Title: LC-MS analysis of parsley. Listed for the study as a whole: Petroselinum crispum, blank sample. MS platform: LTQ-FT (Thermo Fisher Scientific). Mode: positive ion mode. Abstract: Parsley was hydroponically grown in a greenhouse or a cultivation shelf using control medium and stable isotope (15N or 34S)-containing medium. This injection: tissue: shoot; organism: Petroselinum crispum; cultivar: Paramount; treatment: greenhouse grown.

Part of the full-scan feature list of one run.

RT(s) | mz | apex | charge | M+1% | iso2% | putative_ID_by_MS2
787 | 667.229 | 1.5e5 | 1 | 25 | 8 |
789 | 325.112 | 2.5e6 | 1 | 11 | 1 |
789 | 381.079 | 9.6e5 | 1 | 12 | 7 |
789 | 458.186 | 6.2e5 | 1 | 18 | 4 |
789 | 487.165 | 3.4e5 | 1 | 19 | - |
789 | 505.176 | 1.5e5 | 1 | 20 | - |
789 | 342.139 | 1.4e5 | 1 | 14 | - |
791 | 360.150 | 1.0e6 | 1 | 12 | 2 |
791 | 343.123 | 3.5e5 | 1 | 13 | 3 |
793 | 490.176 | 1.5e5 | 1 | 18 | - |
797 | 522.202 | 2.2e5 | 1 | 21 | - |
801 | 1044.382 | 1.4e5 | 1 | 39 | 14 |
803 | 723.195 | 3.1e5 | 1 | 28 | 6 |
803 | 702.265 | 3.1e5 | 1 | 23 | 6 |
803 | 593.192 | 1.6e5 | 1 | 23 | - |
816 | 385.134 | 4.3e5 | 1 | 16 | - |
816 | 193.071 | 2.8e5 | 1 | 8 | - |
818 | 193.070 | 2.3e5 | 1 | 9 | - |
825 | 381.079 | 2.8e5 | - | - | - |
825 | 272.088 | 1.6e5 | 1 | 10 | - |
827 | 263.016 | 6.3e5 | 1 | 8 | 7 |
827 | 242.087 | 3.7e5 | - | - | - |
834 | 256.081 | 7.0e5 | 1 | 11 | - |
836 | 522.202 | 3.2e5 | 1 | 18 | - |
836 | 228.108 | 2.5e5 | 1 | 6 | - |
836 | 249.037 | 2.3e5 | - | - | - |
836 | 193.070 | 2.1e5 | 1 | 10 | - |
836 | 543.132 | 1.6e5 | 1 | 23 | - |
836 | 385.134 | 1.5e5 | - | - | - |
838 | 622.218 | 1.4e5 | - | - | - |
839 | 607.207 | 4.4e5 | 1 | 24 | - |
839 | 597.260 | 3.9e5 | 1 | 24 | - |
839 | 316.160 | 3.5e5 | 1 | 12 | - |
839 | 337.089 | 2.0e5 | - | - | - |
839 | 299.133 | 1.9e5 | 1 | 10 | - |
839 | 624.234 | 1.7e5 | 1 | 25 | - |
841 | 328.160 | 4.9e5 | 1 | 9 | - |
841 | 664.116 | 2.2e5 | 1 | 25 | - |
841 | 428.212 | 1.8e5 | - | - | - |
842 | 416.212 | 1.1e6 | 1 | 16 | - |
842 | 342.139 | 5.1e5 | 1 | 11 | - |
842 | 606.217 | 4.0e5 | 1 | 30 | 26 |
842 | 384.150 | 3.9e5 | 1 | 13 | - |
842 | 456.171 | 3.5e5 | - | - | - |
842 | 414.196 | 3.4e5 | 1 | 16 | 13 |
842 | 332.134 | 2.9e5 | 1 | 14 | - |
842 | 530.171 | 2.3e5 | 1 | 24 | - |
842 | 724.286 | 2.0e5 | 1 | 28 | - |
842 | 581.588 | 1.6e5 | - | - | - |
842 | 962.246 | 1.4e5 | - | - | - |
842 | 526.200 | 1.4e5 | - | - | - |
842 | 738.266 | 1.4e5 | - | - | - |
842 | 440.176 | 1.3e5 | - | - | - |
844 | 308.091 | 1.7e6 | 1 | 11 | 5 |
844 | 326.144 | 5.2e5 | - | - | - |
844 | 354.175 | 4.2e5 | 1 | 16 | - |
844 | 386.202 | 3.6e5 | 1 | 15 | - |
844 | 263.087 | 2.4e5 | - | - | - |
844 | 604.201 | 1.8e5 | - | - | - |
844 | 646.175 | 1.8e5 | 1 | 27 | - |
844 | 366.175 | 1.5e5 | - | - | - |
844 | 843.098 | 1.5e5 | - | - | - |
863 | 237.060 | 1.6e5 | 1 | 11 | - |
869 | 237.060 | 1.6e5 | 1 | 9 | - |
869 | 242.990 | 1.4e5 | 1 | 11 | 11 |
871 | 222.061 | 1.8e5 | 1 | 8 | - |
871 | 564.176 | 1.6e5 | 1 | 21 | - |
871 | 585.105 | 1.4e5 | 1 | 19 | - |
875 | 222.061 | 1.9e5 | 1 | 6 | - |
907 | 381.079 | 1.8e5 | 1 | 14 | 8 |
915 | 360.150 | 3.3e5 | 1 | 13 | - |
937 | 210.061 | 1.4e5 | - | - | - |
1237 | 308.091 | 1.2e6 | 1 | 9 | 3 |
1237 | 664.116 | 1.8e5 | 1 | 20 | - |
1237 | 606.217 | 1.6e5 | - | - | - |
1513 | 420.186 | 2.5e5 | 1 | 20 | - |
1550 | 538.126 | 2.3e5 | 1 | 20 | 8 |
1633 | 538.126 | 5.6e5 | 1 | 16 | 8 |
1688 | 300.165 | 4.5e5 | 1 | 10 | 2 |
1698 | 462.163 | 3.1e5 | - | - | - |
1732 | 466.191 | 1.5e5 | 1 | 18 | - |
1737 | 374.202 | 3.7e5 | 1 | 13 | 2 |
1737 | 402.233 | 2.6e5 | 1 | 16 | 3 |
1737 | 395.131 | 2.0e5 | 1 | 15 | 8 |
1794 | 462.233 | 4.8e5 | 1 | 22 | 2 |
1794 | 166.086 | 1.5e5 | 1 | 7 | - |
1800 | 482.201 | 1.9e5 | 1 | 21 | - |
1808 | 314.181 | 1.6e5 | 1 | 13 | - |
1841 | 382.207 | 6.7e5 | 1 | 14 | 1 |
1841 | 729.353 | 3.9e5 | 1 | 36 | 9 |
1851 | 344.191 | 4.4e5 | 1 | 12 | 1 |
1853 | 418.228 | 7.1e5 | 1 | 14 | 1 |
1853 | 439.157 | 3.1e5 | 1 | 17 | 8 |
1853 | 446.259 | 1.6e5 | 1 | 18 | - |
1886 | 494.186 | 3.2e5 | - | - | - |
1917 | 430.191 | 1.7e5 | 1 | 18 | - |
1950 | 462.254 | 1.8e6 | 1 | 15 | 1 |
1950 | 483.183 | 5.5e5 | 1 | 18 | 6 |
1950 | 490.285 | 2.3e5 | 1 | 21 | 3 |
1950 | 445.228 | 1.7e5 | 1 | 16 | - |
1978 | 416.249 | 2.3e5 | 1 | 17 | - |
1982 | 388.217 | 1.6e6 | 1 | 12 | 1 |
1982 | 409.147 | 3.1e5 | 1 | 14 | 8 |
1984 | 364.196 | 8.8e5 | 1 | 13 | 1 |
1994 | 378.139 | 1.7e5 | 1 | 16 | - |
2000 | 270.155 | 1.4e5 | 1 | 11 | - |
2017 | 442.191 | 4.0e5 | 1 | 17 | - |
2037 | 534.312 | 2.0e5 | 1 | 25 | 3 |
2037 | 462.254 | 1.9e5 | 1 | 18 | - |
2039 | 506.280 | 1.7e6 | 1 | 19 | 2 |
2039 | 527.210 | 5.3e5 | 1 | 19 | 7 |
2039 | 489.254 | 1.9e5 | 1 | 17 | - |
2048 | 450.196 | 8.5e5 | 1 | 18 | 1 |
2050 | 325.185 | 2.3e5 | 1 | 12 | - |
2064 | 448.220 | 4.0e5 | 1 | 14 | 3 |
2064 | 469.150 | 3.0e5 | 1 | 14 | 7 |
2064 | 635.284 | 1.9e5 | 1 | 27 | 4 |
2068 | 205.097 | 2.6e5 | 1 | 11 | - |
2070 | 655.270 | 6.5e5 | 1 | 29 | 5 |
2070 | 687.333 | 1.6e5 | 1 | 33 | 5 |
2080 | 468.207 | 6.2e5 | 1 | 17 | 2 |
2082 | 451.181 | 1.4e5 | 1 | 21 | 4 |
2085 | 613.176 | 6.2e5 | 1 | 29 | 5 |
2087 | 453.173 | 3.8e5 | 1 | 17 | - |
2087 | 595.166 | 2.5e5 | 1 | 28 | 5 |
2089 | 432.243 | 3.6e6 | 1 | 13 | 1 |
2091 | 415.217 | 2.1e5 | 1 | 19 | - |
2091 | 460.275 | 2.1e5 | 1 | 22 | - |
2097 | 625.176 | 5.1e5 | 1 | 28 | 6 |
2101 | 464.175 | 2.2e6 | 1 | 16 | 1 |
2101 | 910.319 | 4.7e5 | 1 | 42 | 11 |
2101 | 893.292 | 2.4e5 | 1 | 39 | 11 |
2101 | 339.092 | 2.3e5 | 1 | 13 | - |
2111 | 366.212 | 7.6e5 | 1 | 13 | 1 |
2113 | 386.202 | 1.5e5 | 1 | 15 | - |
2117 | 550.306 | 1.1e6 | 1 | 19 | 2 |
2117 | 571.236 | 1.6e5 | 1 | 20 | 8 |
2127 | 314.181 | 4.2e5 | 1 | 10 | - |
2133 | 506.280 | 3.7e5 | 1 | 19 | 2 |
2139 | 457.210 | 3.5e5 | 1 | 16 | 2 |
2141 | 492.246 | 2.1e6 | 1 | 14 | 2 |
2141 | 513.176 | 2.5e5 | 1 | 16 | 9 |
2143 | 520.278 | 2.6e5 | 1 | 18 | 4 |
2147 | 318.118 | 2.7e5 | - | - | - |
2147 | 342.176 | 2.6e5 | 1 | 13 | - |
2162 | 611.160 | 3.1e5 | 1 | 27 | 6 |
2168 | 597.181 | 2.3e5 | 1 | 28 | 5 |
2180 | 418.265 | 1.6e5 | 1 | 17 | - |
2182 | 504.302 | 1.6e5 | 1 | 19 | - |
2184 | 476.269 | 4.6e6 | 1 | 16 | 1 |
2184 | 497.199 | 5.7e5 | 1 | 16 | 7 |
2184 | 459.244 | 2.7e5 | 1 | 20 | - |
2184 | 778.370 | 2.3e5 | 1 | 28 | 6 |
2185 | 398.202 | 8.4e5 | 1 | 15 | 1 |
2187 | 594.333 | 3.8e5 | 1 | 23 | 5 |
2189 | 463.123 | 3.1e5 | 1 | 20 | 2 |
2195 | 344.227 | 1.0e6 | 1 | 12 | 1 |
2195 | 327.201 | 2.2e5 | 1 | 15 | - |
2205 | 611.160 | 1.8e6 | 1 | 24 | 4 |
2207 | 641.171 | 4.8e5 | 1 | 31 | 5 | C28H33O17+
2207 | 478.228 | 1.6e5 | 1 | 26 | - |
2212 | 536.273 | 1.6e6 | 1 | 17 | 3 |
2212 | 557.203 | 2.8e5 | 1 | 16 | 9 |
2214 | 817.219 | 2.2e5 | 1 | 44 | 10 |
2217 | 670.234 | 5.1e5 | 1 | 32 | - |
2217 | 550.307 | 2.4e5 | 1 | 22 | - |
2218 | 344.133 | 2.3e6 | 1 | 12 | 1 |
2218 | 485.223 | 3.4e5 | 1 | 20 | 2 |
2230 | 341.181 | 1.4e5 | 1 | 15 | - |
2232 | 641.170 | 3.8e6 | 1 | 26 | 5 |
2232 | 358.207 | 1.1e6 | 1 | 11 | 1 |
2232 | 487.192 | 2.7e5 | 1 | 23 | 3 |
2232 | 379.136 | 1.7e5 | 1 | 15 | 7 |
2244 | 346.186 | 2.0e5 | 1 | 17 | - |
2248 | 787.208 | 6.5e5 | 1 | 36 | 9 |
2250 | 638.359 | 5.4e5 | 1 | 26 | 5 |
2252 | 595.164 | 5.3e6 | 1 | 24 | 4 |
2258 | 462.291 | 2.6e5 | 1 | 16 | - |
2260 | 641.171 | 4.2e5 | - | - | - |
2260 | 450.197 | 2.0e5 | 1 | 19 | 3 |
2267 | 520.295 | 2.7e6 | 1 | 18 | 2 |
2267 | 541.225 | 4.3e5 | 1 | 22 | 6 |
2267 | 503.270 | 1.4e5 | 1 | 22 | - |
2269 | 480.244 | 4.5e5 | 1 | 20 | 2 |
2271 | 344.228 | 1.9e5 | 1 | 12 | - |
2277 | 580.299 | 9.5e5 | 1 | 19 | 3 |
2277 | 601.229 | 1.5e5 | 1 | 21 | 9 |
2280 | 538.286 | 3.6e5 | 1 | 24 | 4 |
2282 | 388.254 | 1.4e6 | 1 | 14 | 1 |
2282 | 371.228 | 2.8e5 | 1 | 16 | - |
2282 | 409.183 | 1.8e5 | 1 | 16 | - |
2286 | 420.186 | 2.8e6 | 1 | 15 | 1 |
2286 | 822.338 | 1.3e6 | 1 | 34 | 8 |
2292 | 758.269 | 5.5e5 | 1 | 33 | 6 |
2292 | 594.334 | 1.7e5 | 1 | 23 | - |
2294 | 831.234 | 1.0e6 | 1 | 38 | 9 |
2296 | 697.160 | 2.2e6 | 1 | 28 | 6 |
2296 | 356.116 | 5.4e5 | 1 | 13 | 4 |
2300 | 482.260 | 2.9e5 | 1 | 23 | 3 |
2302 | 727.208 | 1.4e5 | 1 | 36 | 9 |
